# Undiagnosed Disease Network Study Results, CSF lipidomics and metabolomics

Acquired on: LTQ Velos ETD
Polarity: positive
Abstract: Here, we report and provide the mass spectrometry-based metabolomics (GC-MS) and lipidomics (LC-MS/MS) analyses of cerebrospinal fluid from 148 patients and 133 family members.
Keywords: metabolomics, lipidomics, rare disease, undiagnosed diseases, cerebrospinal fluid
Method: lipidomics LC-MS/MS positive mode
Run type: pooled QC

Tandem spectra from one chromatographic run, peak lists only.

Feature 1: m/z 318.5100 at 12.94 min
masses: [301.1646, 254.2979, 299.9330, 108.1359, 258.1817, 175.1495, 196.1667, 137.1198, 205.2327, 214.2574, 180.0306, 298.2709, 80.0482, 165.1758, 233.0726]
heights: [100, 38, 35, 27, 27, 24, 22, 18, 18, 16, 14, 14, 12, 12, 11]

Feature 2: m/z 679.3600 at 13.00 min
masses: [662.4799, 661.3677, 619.2570, 593.6360, 595.0931, 549.3651, 594.4479, 644.5154, 605.3528, 621.2272, 633.7422, 618.4454, 643.4277, 561.5015, 656.8688, 449.3242, 361.2274, 551.1359, 566.8815, 589.3506, 335.3805, 479.8218, 536.3636, 491.4572, 620.4275, 622.1868, 670.8264, 255.2989, 283.2745, 399.3491, 602.6690, 511.4178, 581.0098, 635.1155, 603.5062]
heights: [100, 76, 22, 12, 11, 10, 9, 8, 8, 8, 8, 7, 7, 6, 6, 6, 6, 6, 6, 5, 5, 5, 5, 5, 5, 5, 5, 5, 5, 4, 4, 4, 4, 4, 4]

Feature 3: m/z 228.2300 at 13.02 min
masses: [210.1669, 211.1343, 170.1058, 169.1412, 175.1434, 168.0989, 192.0738, 200.1920, 114.1480, 140.0400, 84.9467, 165.0414, 222.0342, 144.1793, 225.1431, 171.0890, 223.1164, 87.0046, 97.0525, 136.1108]
heights: [100, 97, 81, 59, 29, 24, 18, 12, 9, 9, 9, 9, 8, 7, 7, 6, 5, 4, 4, 4]

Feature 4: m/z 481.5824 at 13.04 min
masses: [181.1083, 121.0871, 120.0809]
heights: [100, 77, 10]

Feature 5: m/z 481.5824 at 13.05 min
masses: [181.1141, 121.0918, 448.7461, 120.1045]
heights: [100, 26, 19, 4]

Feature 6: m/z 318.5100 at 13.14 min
masses: [95.1139, 127.1188, 301.1825, 157.0904, 255.2914, 274.3194, 300.2018, 201.1076, 259.0510, 169.1419, 78.0116, 182.1479, 143.0532, 93.1288, 267.1896, 243.2059, 286.1280]
heights: [100, 50, 36, 34, 22, 14, 13, 11, 11, 11, 11, 9, 8, 8, 7, 5, 5]

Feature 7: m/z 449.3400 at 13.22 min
masses: [121.0869, 163.1485, 432.1510, 149.1327, 128.9533, 150.0245, 182.8503, 155.1371, 127.9369, 405.1192, 179.9223, 282.7764, 274.2510, 137.8913, 161.0981, 197.9311]
heights: [100, 64, 44, 42, 37, 36, 33, 33, 32, 32, 31, 31, 30, 30, 29, 27]

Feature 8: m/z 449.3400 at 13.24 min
masses: [431.2709, 449.3433, 389.1092, 290.1957, 421.4117, 390.3073, 432.0716, 291.0720, 141.1732, 391.0934, 404.9874, 142.1349, 289.1384, 361.2214, 413.2838, 307.2795, 387.2132, 414.0643, 306.3025, 99.0931, 393.2000, 349.1036, 419.0891, 417.3699, 364.9863, 335.1271, 308.3766, 149.1479, 386.2376, 402.2742, 165.2064, 309.1989, 359.1738, 329.2239, 259.1091, 318.3152]
heights: [100, 83, 38, 28, 23, 23, 20, 20, 17, 15, 15, 13, 12, 12, 11, 11, 9, 9, 8, 7, 7, 7, 7, 7, 7, 6, 6, 5, 5, 5, 5, 5, 5, 5, 4, 4]

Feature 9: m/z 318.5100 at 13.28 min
masses: [111.1059, 301.0962, 157.1396, 108.1334, 300.2518, 159.1972, 258.1524, 97.0754, 99.1264, 138.1840, 277.1818, 260.1877, 232.9640, 199.1491, 219.2131, 232.1311, 299.0892, 296.1851, 176.2012, 101.0679, 96.0817, 114.9329, 194.2047, 208.2442, 249.3148, 243.1743, 122.0983]
heights: [100, 57, 32, 30, 18, 17, 16, 15, 14, 12, 12, 11, 11, 10, 9, 9, 9, 9, 9, 8, 8, 8, 8, 7, 7, 7, 6]

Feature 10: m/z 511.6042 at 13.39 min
masses: [451.3164, 493.2908, 453.2854, 494.3587, 452.3396, 455.3635, 502.8381, 409.2542, 429.2850, 426.9106, 381.2412, 475.2353, 465.4232, 423.1626, 351.9468, 311.3047, 323.2372, 277.2601, 467.2820, 221.0330, 479.2960, 449.1606, 192.9834, 437.1483, 398.2576, 399.2766, 425.9192, 209.1125, 329.2279, 476.4318, 468.3333, 379.2095, 307.1332, 377.2262, 281.2116, 503.7530]
heights: [100, 98, 78, 55, 33, 29, 28, 26, 24, 21, 20, 20, 18, 18, 18, 17, 16, 16, 15, 14, 14, 13, 13, 12, 12, 12, 12, 11, 11, 11, 11, 11, 11, 10, 10, 9]

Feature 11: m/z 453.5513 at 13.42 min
masses: [453.5520, 153.0773, 111.0665]
heights: [100, 70, 7]

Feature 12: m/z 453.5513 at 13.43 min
masses: [153.0518, 111.1235, 435.2241, 393.2727, 154.0726]
heights: [100, 14, 9, 8, 7]

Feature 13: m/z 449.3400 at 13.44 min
masses: [147.1241, 148.1275]
heights: [100, 39]

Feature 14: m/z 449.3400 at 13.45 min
masses: [147.1242, 148.1739, 431.1034, 432.0558, 391.1691, 149.1297, 291.2249, 141.1583]
heights: [100, 55, 35, 10, 9, 8, 4, 4]

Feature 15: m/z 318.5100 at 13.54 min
masses: [127.0946, 301.1590, 300.2265, 258.0137, 108.1105, 196.8123, 263.0680, 276.1675, 99.1288, 274.2571, 219.1484, 290.2879, 187.1190, 280.1629, 150.1983, 278.2847, 175.1968, 169.1252, 190.1103, 236.2192]
heights: [100, 54, 36, 27, 23, 21, 17, 15, 13, 13, 12, 12, 11, 11, 11, 10, 9, 9, 8, 8]

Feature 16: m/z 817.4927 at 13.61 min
masses: [282.9970, 535.5130, 557.5032, 575.4859]
heights: [100, 30, 29, 6]

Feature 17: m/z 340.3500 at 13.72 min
masses: [323.2776, 322.3315, 305.2665, 304.3142, 241.2981, 255.2816, 303.2898]
heights: [100, 56, 51, 30, 5, 5, 5]

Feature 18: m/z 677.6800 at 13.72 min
masses: [339.3281, 338.3604, 340.3344]
heights: [100, 51, 49]

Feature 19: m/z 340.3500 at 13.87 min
masses: [323.2996, 305.2964, 322.2865, 304.3591, 256.2941]
heights: [100, 48, 27, 15, 4]

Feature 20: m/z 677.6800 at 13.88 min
masses: [339.3582, 340.3602, 338.3513]
heights: [100, 50, 50]

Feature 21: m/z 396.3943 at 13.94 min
masses: [186.0224, 172.0064, 200.0379, 160.0063, 174.0215, 256.1002, 214.0537, 298.2530, 298.1471, 360.3104, 157.9905, 378.3204, 284.1317, 228.0692, 312.1623, 183.0485, 176.0017, 197.0625, 242.0858, 188.0380, 270.1172, 240.9812, 190.0179, 266.9596, 129.0554, 331.2950, 333.2110, 202.0558, 208.8114, 209.9581, 341.1114, 148.9255, 162.9867]
heights: [100, 95, 56, 47, 33, 32, 30, 28, 27, 26, 26, 22, 22, 21, 18, 17, 16, 16, 16, 14, 13, 13, 11, 11, 11, 9, 9, 8, 8, 7, 7, 7, 7]

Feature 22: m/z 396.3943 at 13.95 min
masses: [298.1765, 379.3670, 378.2618, 284.0597, 186.0644, 256.1108, 242.1587, 312.1963, 360.3179, 172.0266, 354.2991, 199.9977, 336.2916, 270.1310, 228.1152, 279.1431, 326.3171, 281.2509, 340.2279, 293.2093, 296.0849, 352.0280, 295.2916, 310.9651, 209.1065, 361.3489, 366.2005, 341.1675, 299.2359, 309.2971, 214.0605, 240.1416, 350.9139, 191.1877, 308.2992, 242.8866]
heights: [100, 67, 62, 50, 43, 37, 35, 29, 29, 27, 25, 25, 24, 21, 21, 20, 17, 17, 16, 15, 14, 14, 13, 12, 12, 12, 12, 11, 11, 11, 10, 10, 10, 9, 9, 9]

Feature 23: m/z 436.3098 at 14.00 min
masses: [376.2890, 436.3103, 394.2993]
heights: [100, 80, 19]

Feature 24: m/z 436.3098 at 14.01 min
masses: [376.2242, 418.2737, 391.2512, 377.2077, 419.3207, 351.0620]
heights: [100, 20, 18, 16, 6, 5]

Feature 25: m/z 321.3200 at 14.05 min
masses: [303.2885, 97.0663, 109.0803, 95.0831, 111.1531, 149.1259, 135.0663, 81.0955, 123.1003, 83.0816, 303.9289]
heights: [100, 8, 7, 6, 6, 6, 6, 5, 5, 5, 5]

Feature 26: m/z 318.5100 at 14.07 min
masses: [111.1192, 95.0890, 300.1618, 301.2074, 283.1021, 191.2430, 94.1154, 258.0868, 108.1372, 169.1467, 198.2370, 165.1122, 157.1782, 275.0781, 106.1349, 101.1309, 243.0939, 215.0355, 92.0851, 288.3041, 128.1638, 114.9744, 309.8577, 172.9359, 272.2627]
heights: [100, 93, 62, 52, 31, 27, 25, 23, 22, 21, 19, 17, 15, 13, 12, 10, 9, 9, 9, 9, 8, 7, 7, 7, 6]

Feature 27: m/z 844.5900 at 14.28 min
masses: [780.5450, 625.9764, 799.9926, 788.6001, 786.6747, 787.6956, 809.5181, 527.1642, 784.6943, 808.4111, 827.6393, 523.5403, 321.0204, 806.1800, 393.0176, 627.2629, 826.5491, 785.7123, 767.8598, 608.4346, 678.4437, 816.4902, 459.3457, 462.2969, 797.1137, 811.8293, 684.4305, 610.4619, 644.3054, 648.7321, 514.2281, 592.3119, 270.2849, 220.2090, 324.2179, 754.8323]
heights: [100, 95, 82, 81, 78, 71, 62, 60, 58, 58, 47, 43, 41, 39, 39, 35, 32, 31, 29, 28, 24, 23, 21, 21, 21, 21, 18, 17, 17, 16, 14, 12, 11, 11, 10, 9]

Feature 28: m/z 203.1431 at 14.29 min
masses: [175.1977, 161.1965, 143.0645, 147.1730, 159.1175, 123.1241, 135.1756, 188.2078, 157.1160, 145.1503, 162.1014, 187.1415, 186.1404]
heights: [100, 82, 45, 21, 20, 17, 15, 12, 9, 7, 7, 5, 4]

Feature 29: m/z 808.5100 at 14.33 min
masses: [808.5154, 371.1776, 370.1745, 589.3450, 590.3477, 152.0070, 372.1799, 219.1747, 241.1567, 588.3423, 242.1600, 220.1781, 153.0109]
heights: [100, 17, 16, 12, 10, 9, 5, 5, 5, 4, 3, 3, 1]

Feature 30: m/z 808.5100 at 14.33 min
masses: [808.5139, 589.3461, 590.3393, 370.1636, 371.1539, 588.3406, 372.1451, 241.1202, 242.1522]
heights: [100, 31, 22, 14, 13, 10, 4, 2, 2]

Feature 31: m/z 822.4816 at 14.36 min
masses: [604.2758, 766.4016, 518.2970, 386.1341, 804.6553, 765.4516]
heights: [100, 78, 19, 17, 5, 5]

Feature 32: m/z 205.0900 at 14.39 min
masses: [149.1086, 187.1548, 163.1799, 177.2126, 145.1524]
heights: [100, 14, 10, 8, 5]

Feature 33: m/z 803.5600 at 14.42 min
masses: [219.1523, 786.5014, 220.1395, 221.1456, 785.5772, 730.3132, 203.1702, 784.3972, 728.8545]
heights: [100, 78, 71, 19, 19, 18, 5, 5, 4]

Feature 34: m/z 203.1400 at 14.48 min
masses: [143.0833, 161.1320, 185.1234, 133.1632, 175.2068, 168.9721, 157.1531, 147.0167, 162.0326, 111.0936, 126.0214, 145.1916, 83.0274, 144.1626, 116.0037, 200.1472, 134.9383, 150.1920, 180.0559]
heights: [100, 65, 44, 28, 25, 23, 21, 19, 17, 16, 14, 8, 8, 7, 7, 7, 6, 6, 5]

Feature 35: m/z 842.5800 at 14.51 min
masses: [825.1380, 670.2391, 793.4418, 758.0458, 757.1740, 789.6539, 806.0499, 582.6166, 796.7562, 768.4923, 485.2322, 738.3546, 784.5519, 392.3324, 759.9617, 737.6512, 491.4228, 558.2502, 589.3478, 705.9211, 530.0916, 659.4203, 754.2133, 782.6628, 767.1858, 696.1581, 369.1961, 770.3483, 755.0118, 563.1697, 710.2653, 723.7672, 614.3075, 781.9473, 409.1111, 291.9315]
heights: [100, 94, 82, 79, 78, 77, 73, 67, 52, 50, 47, 47, 45, 42, 42, 41, 40, 35, 34, 33, 24, 24, 22, 22, 20, 19, 19, 19, 18, 18, 17, 17, 15, 15, 15, 14]

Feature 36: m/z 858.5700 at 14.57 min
masses: [840.5669, 800.3488, 773.3083, 798.4695, 772.6718, 821.6275, 841.5673, 813.9004, 781.6683, 799.4377, 783.2395, 774.1092, 539.3401, 823.6610, 839.8641, 608.2827, 721.2262, 738.5594, 622.3128, 820.4551, 838.1982, 667.3902, 815.5197, 795.6390, 642.2844, 677.3767, 822.5349, 537.8775, 802.6182, 701.4014, 763.8724, 652.6823, 640.0662, 801.3437, 601.6293, 771.5501]
heights: [100, 68, 62, 59, 58, 55, 52, 51, 44, 38, 34, 33, 33, 32, 29, 27, 26, 24, 24, 23, 23, 21, 21, 21, 20, 20, 19, 19, 19, 18, 15, 15, 14, 14, 14, 14]

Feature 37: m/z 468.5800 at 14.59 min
masses: [329.1822, 451.3319, 132.0403, 450.3293, 135.0704, 408.4018, 85.0912, 410.1420, 409.2880, 102.1121, 320.8279, 427.2496, 425.2284, 411.1906, 432.3091, 283.3289, 383.2697, 101.1342, 426.3425, 381.2921, 116.0656, 380.3987, 405.3252, 171.0967, 451.9980, 433.0524]
heights: [100, 90, 64, 22, 18, 12, 11, 10, 9, 9, 7, 7, 6, 6, 6, 6, 6, 5, 5, 5, 5, 5, 4, 4, 4, 4]

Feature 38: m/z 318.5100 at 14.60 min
masses: [301.1501, 111.1135, 157.1068, 300.3418, 99.1302, 283.0788, 143.1044, 109.1366, 261.0655, 258.1793, 274.1687, 169.0635, 272.2773, 259.1632, 161.0895, 290.2223, 123.0695, 165.1491, 273.2907, 159.1906, 215.2321, 277.3386, 151.0988, 256.9184, 181.1955, 185.0549]
heights: [100, 70, 44, 31, 27, 19, 18, 15, 14, 13, 13, 13, 12, 11, 10, 10, 9, 9, 8, 7, 7, 6, 6, 5, 5, 5]

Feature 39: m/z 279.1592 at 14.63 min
masses: [149.0235]
heights: [100]

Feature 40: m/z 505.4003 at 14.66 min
masses: [487.3565, 496.9978, 488.3615, 447.1703, 445.1609, 421.0439, 443.3745, 469.4649, 417.1389, 420.0262, 463.3934, 448.2278, 392.9745, 462.1284, 446.1072, 431.2980, 385.0696, 407.3338, 364.0316, 461.0895, 408.3110, 467.2577, 329.2993, 359.0937, 457.2127, 123.0649, 357.1294, 332.1768, 423.1901, 289.2052, 282.7586, 223.0760, 444.4888, 475.8021, 437.1302, 215.1638]
heights: [100, 80, 72, 46, 44, 36, 21, 21, 21, 18, 18, 17, 15, 13, 13, 13, 12, 12, 10, 10, 9, 9, 9, 9, 8, 7, 7, 7, 7, 7, 6, 6, 6, 6, 6, 6]
